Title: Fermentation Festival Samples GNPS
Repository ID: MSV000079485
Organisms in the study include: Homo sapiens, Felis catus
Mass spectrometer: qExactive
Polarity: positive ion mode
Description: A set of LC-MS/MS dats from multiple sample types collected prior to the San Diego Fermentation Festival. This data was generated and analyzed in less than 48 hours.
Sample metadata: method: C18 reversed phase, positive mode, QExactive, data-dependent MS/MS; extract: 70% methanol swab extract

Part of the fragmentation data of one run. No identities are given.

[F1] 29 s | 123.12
105.0339 : 39;
105.0702 : 3;
108.0574 : 5;
123.1168 : 100

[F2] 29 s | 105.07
103.0546 : 19;
105.0702 : 100

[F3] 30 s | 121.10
103.0545 : 21;
105.0452 : 2;
105.0702 : 52;
119.0857 : 7;
121.1013 : 100

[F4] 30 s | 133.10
105.0702 : 100;
115.0542 : 8;
131.0854 : 4;
133.1010 : 65

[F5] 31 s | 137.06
109.0650 : 88;
109.1012 : 34;
119.0492 : 17;
119.0858 : 4;
137.0596 : 100

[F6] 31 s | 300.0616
198.9618 : 3;
266.9720 : 3;
282.0523 : 14;
286.0272 : 13;
300.0615 : 100

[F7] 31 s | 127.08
109.0287 : 4;
109.0650 : 25;
109.1013 : 100

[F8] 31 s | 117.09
115.0544 : 100;
117.0911 : 60

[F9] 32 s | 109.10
107.0860 : 5;
109.1014 : 100

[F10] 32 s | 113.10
102.9546 : 1;
113.0962 : 100

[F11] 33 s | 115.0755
105.1238 : 2;
109.9585 : 2;
115.0755 : 100

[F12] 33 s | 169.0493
105.0701 : 6;
109.0286 : 31;
109.0650 : 12;
111.0077 : 6;
111.0443 : 7;
123.0805 : 18;
125.0597 : 7;
126.0312 : 18;
133.0646 : 11;
141.0544 : 100;
151.0751 : 16;
154.0259 : 5;
169.0493 : 76

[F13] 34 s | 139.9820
111.9685 : 8;
112.0395 : 23;
116.9662 : 100;
122.0237 : 10;
139.9819 : 94

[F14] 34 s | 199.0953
100.0758 : 8;
107.0858 : 16;
109.0650 : 11;
109.1016 : 6;
111.0442 : 4;
111.0806 : 22;
111.1173 : 10;
113.0599 : 5;
121.0648 : 20;
121.1012 : 7;
123.0438 : 13;
123.0805 : 6;
125.0598 : 6;
125.0963 : 6;
127.1117 : 5;
135.0804 : 49;
139.0387 : 4;
139.0752 : 30;
140.0466 : 37;
141.0543 : 8;
153.0908 : 37;
155.0705 : 10;
163.0752 : 37;
163.1118 : 5;
181.0857 : 100;
181.1212 : 12;
193.9476 : 5;
199.0944 : 50

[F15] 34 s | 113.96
108.9585 : 5;
113.9638 : 100

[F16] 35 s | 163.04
116.9663 : 16;
135.0439 : 9;
139.9820 : 100;
145.0282 : 8;
163.0387 : 19

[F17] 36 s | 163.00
116.9663 : 14;
135.0440 : 5;
139.9820 : 100;
145.0282 : 5

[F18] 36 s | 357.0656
116.9662 : 13;
168.9972 : 38;
171.0131 : 12;
180.9969 : 10;
182.9768 : 9;
187.0079 : 28;
194.9767 : 15;
195.0131 : 34;
199.0077 : 13;
206.9760 : 5;
211.0077 : 11;
213.0236 : 29;
223.0079 : 16;
224.9868 : 13;
229.0180 : 12;
237.0233 : 79;
249.0235 : 5;
255.0339 : 100;
266.9981 : 8;
267.0337 : 9;
271.0290 : 17;
283.0282 : 4;
297.0439 : 32;
309.0441 : 9

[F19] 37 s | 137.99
110.0683 : 4;
114.9710 : 100;
120.0445 : 56;
137.9867 : 61

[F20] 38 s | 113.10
102.0334 : 3;
111.0384 : 2;
113.0962 : 100

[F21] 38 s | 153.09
107.0493 : 100;
107.0858 : 77;
109.0649 : 22;
109.1013 : 22;
110.0362 : 8;
111.0442 : 91;
111.0806 : 43;
111.9686 : 6;
117.0698 : 5;
121.0285 : 12;
125.0598 : 75;
125.0962 : 22;
129.9859 : 9;
130.0463 : 6;
135.0440 : 26;
135.0803 : 41;
135.1167 : 23;
141.9700 : 6;
153.0907 : 70

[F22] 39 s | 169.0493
107.0857 : 5;
109.0286 : 29;
109.0650 : 12;
111.0077 : 6;
111.0442 : 8;
123.0805 : 16;
126.0311 : 17;
141.0544 : 100;
151.0752 : 10;
154.0257 : 6;
169.0493 : 79

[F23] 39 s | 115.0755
114.9715 : 13;
115.0393 : 2;
115.0546 : 3;
115.0755 : 100;
115.0946 : 22;
115.1229 : 2

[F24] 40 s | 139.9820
112.0395 : 17;
116.9663 : 100;
139.9820 : 97

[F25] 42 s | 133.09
105.0701 : 89;
115.0541 : 8;
115.0755 : 100;
131.0851 : 7

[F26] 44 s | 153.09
107.0494 : 15;
107.0857 : 89;
109.0650 : 24;
109.1014 : 33;
111.0442 : 100;
111.0805 : 61;
117.0699 : 11;
121.0282 : 17;
125.0597 : 91;
125.0960 : 26;
129.9857 : 12;
130.0462 : 8;
135.0440 : 20;
135.0804 : 53;
135.1167 : 34;
153.0907 : 96

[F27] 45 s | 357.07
116.9661 : 17;
144.9970 : 7;
147.0441 : 12;
158.9770 : 5;
168.9970 : 28;
180.9986 : 6;
182.9767 : 17;
187.0079 : 25;
194.9764 : 21;
195.0124 : 29;
196.9921 : 6;
199.0080 : 13;
206.9761 : 5;
211.0076 : 7;
213.0233 : 35;
223.0077 : 15;
224.9863 : 22;
237.0232 : 81;
242.9979 : 5;
249.0234 : 7;
253.0180 : 5;
255.0336 : 100;
266.9966 : 8;
267.0326 : 5;
271.0286 : 18;
297.0444 : 37;
309.0440 : 7;
339.0544 : 5

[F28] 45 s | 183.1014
101.0602 : 4;
105.0697 : 5;
109.0650 : 6;
109.1013 : 17;
113.0599 : 5;
113.9638 : 17;
119.0856 : 22;
123.0440 : 4;
123.0805 : 65;
125.0597 : 95;
127.0753 : 17;
137.0959 : 68;
141.0908 : 12;
141.9581 : 6;
147.0802 : 26;
155.1063 : 31;
165.0907 : 100;
183.1013 : 69

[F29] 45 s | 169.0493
109.0286 : 29;
109.0650 : 11;
111.0078 : 6;
111.0442 : 8;
123.0805 : 14;
126.0312 : 16;
141.0544 : 100;
151.0752 : 8;
154.0259 : 6;
169.0493 : 74

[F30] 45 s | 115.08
114.9713 : 20;
115.0540 : 2;
115.0755 : 100;
115.0945 : 24;
115.1237 : 2

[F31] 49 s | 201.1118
105.0701 : 4;
109.0649 : 5;
109.1014 : 11;
111.0808 : 4;
119.0857 : 18;
123.0805 : 32;
125.0597 : 23;
127.0754 : 37;
137.0960 : 44;
141.0909 : 27;
147.0802 : 13;
155.1064 : 56;
165.0908 : 61;
169.0130 : 4;
183.1014 : 100;
183.1364 : 7;
195.9433 : 7

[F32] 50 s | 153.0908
107.0494 : 14;
107.0858 : 89;
109.0650 : 27;
109.1016 : 25;
110.0367 : 10;
111.0442 : 100;
111.0805 : 53;
111.9684 : 9;
117.0698 : 10;
121.0284 : 15;
125.0597 : 99;
125.0960 : 32;
129.9857 : 8;
135.0444 : 13;
135.0804 : 61;
135.1165 : 41;
153.0909 : 89

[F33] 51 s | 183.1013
101.0600 : 4;
105.0703 : 5;
109.0649 : 5;
109.1015 : 12;
113.9638 : 30;
119.0856 : 21;
123.0444 : 6;
123.0805 : 64;
125.0597 : 83;
127.0753 : 14;
137.0959 : 66;
141.0907 : 13;
141.9585 : 11;
147.0439 : 5;
147.0803 : 33;
155.1064 : 28;
159.9689 : 5;
165.0908 : 100;
183.1014 : 62

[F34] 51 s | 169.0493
109.0286 : 30;
109.0650 : 16;
111.0078 : 6;
111.0443 : 9;
123.0805 : 10;
126.0312 : 17;
141.0544 : 100;
151.0752 : 8;
154.0260 : 5;
169.0493 : 79

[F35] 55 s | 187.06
109.0286 : 5;
123.0805 : 30;
127.0389 : 44;
127.0754 : 6;
141.0544 : 16;
141.0908 : 6;
151.0751 : 10;
155.0336 : 100;
169.0856 : 5;
187.0600 : 6

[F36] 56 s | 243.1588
101.0597 : 19;
105.0703 : 16;
107.0856 : 46;
109.0649 : 100;
109.1015 : 14;
119.0853 : 16;
121.1011 : 16;
123.0803 : 55;
125.0960 : 30;
127.0760 : 13;
137.0954 : 16;
139.0751 : 18;
139.9819 : 23;
141.0905 : 18;
143.1063 : 22;
149.0958 : 51;
151.0755 : 15;
153.0907 : 22;
161.0957 : 15;
165.0908 : 23;
167.1064 : 26;
179.1061 : 17;
183.1017 : 14;
189.0907 : 16;
189.1264 : 18;
207.1018 : 39;
207.1373 : 68;
219.9503 : 17

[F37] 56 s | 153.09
107.0493 : 10;
107.0857 : 90;
109.0650 : 22;
109.1013 : 28;
110.0365 : 10;
111.0443 : 100;
111.0806 : 49;
111.9683 : 6;
117.0701 : 7;
121.0285 : 15;
125.0596 : 91;
125.0958 : 24;
135.0442 : 18;
135.0804 : 59;
135.1166 : 38;
153.0908 : 95

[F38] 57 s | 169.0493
109.0286 : 28;
109.0648 : 5;
111.0078 : 6;
111.0441 : 5;
123.0803 : 5;
125.0597 : 4;
126.0311 : 19;
141.0544 : 100;
154.0259 : 6;
169.0493 : 77

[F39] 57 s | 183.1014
101.0601 : 4;
105.0701 : 8;
109.0651 : 6;
109.1014 : 14;
113.9638 : 52;
119.0855 : 23;
123.0440 : 11;
123.0805 : 68;
125.0597 : 73;
127.0754 : 13;
131.9740 : 7;
137.0959 : 54;
141.0910 : 11;
141.9586 : 16;
141.9771 : 7;
147.0437 : 9;
147.0802 : 32;
155.0702 : 4;
155.1064 : 25;
159.9689 : 8;
165.0907 : 100;
183.1014 : 58

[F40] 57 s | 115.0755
114.9713 : 24;
115.0392 : 2;
115.0541 : 4;
115.0755 : 100;
115.0946 : 39;
115.1232 : 5

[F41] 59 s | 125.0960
105.0700 : 8;
107.0858 : 61;
109.0652 : 5;
111.0444 : 7;
125.0961 : 100

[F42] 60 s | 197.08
105.0698 : 5;
107.0857 : 7;
109.0650 : 10;
109.1014 : 10;
119.0855 : 9;
121.0647 : 5;
123.0805 : 5;
125.0597 : 31;
133.1012 : 17;
137.0597 : 11;
137.0959 : 23;
139.0748 : 5;
151.0388 : 100;
151.0750 : 16;
151.1114 : 15;
153.0906 : 4;
161.0957 : 13;
179.0702 : 46;
179.1060 : 28;
197.0801 : 23

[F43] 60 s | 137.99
114.9710 : 100;
120.0447 : 4;
137.9867 : 71

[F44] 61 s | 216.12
135.0802 : 8;
139.0753 : 6;
153.0910 : 6;
163.0750 : 13;
181.0857 : 100;
192.9480 : 11;
198.1486 : 5;
199.0963 : 21

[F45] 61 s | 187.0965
105.0702 : 12;
107.0859 : 5;
109.0651 : 4;
109.1011 : 7;
123.0805 : 100;
127.0389 : 6;
127.0752 : 5;
141.0907 : 21;
151.0751 : 37;
151.1116 : 5;
155.0332 : 9;
155.0595 : 5;
169.0856 : 16;
187.0975 : 8

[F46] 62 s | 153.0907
105.0701 : 7;
107.0494 : 10;
107.0858 : 89;
109.0649 : 17;
109.1014 : 24;
110.0363 : 11;
111.0443 : 98;
111.0807 : 42;
117.0700 : 10;
121.0284 : 14;
125.0597 : 100;
125.0960 : 29;
129.9860 : 13;
135.0443 : 17;
135.0804 : 67;
135.1166 : 34;
153.0907 : 83

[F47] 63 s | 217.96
137.0960 : 4;
155.1065 : 9;
165.0908 : 17;
176.9323 : 10;
183.1014 : 60;
194.9433 : 100;
212.9536 : 7;
217.9591 : 24

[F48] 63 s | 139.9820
112.0395 : 8;
116.9663 : 100;
139.9820 : 93

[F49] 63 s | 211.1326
105.0340 : 6;
105.0700 : 10;
107.0859 : 13;
109.0650 : 76;
109.1015 : 16;
111.0805 : 12;
119.0857 : 8;
121.0650 : 5;
123.0807 : 14;
125.0597 : 15;
125.0962 : 6;
133.1011 : 36;
135.0804 : 70;
147.0804 : 9;
147.1166 : 8;
149.0591 : 11;
151.0755 : 9;
151.1116 : 43;
153.0908 : 47;
165.0910 : 9;
165.1274 : 9;
169.1221 : 100;
175.1113 : 20;
190.9335 : 7;
193.0849 : 17;
193.1222 : 24;
200.9183 : 21;
211.1296 : 24

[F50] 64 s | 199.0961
107.0858 : 8;
109.0649 : 4;
111.0806 : 16;
111.1172 : 5;
121.0649 : 10;
121.1013 : 5;
123.0442 : 7;
123.0806 : 7;
135.0804 : 43;
139.0751 : 18;
140.0467 : 20;
153.0908 : 23;
155.0700 : 5;
163.0751 : 49;
163.1118 : 4;
181.0857 : 100;
199.0965 : 7

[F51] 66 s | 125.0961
105.0702 : 7;
107.0857 : 58;
125.0961 : 100
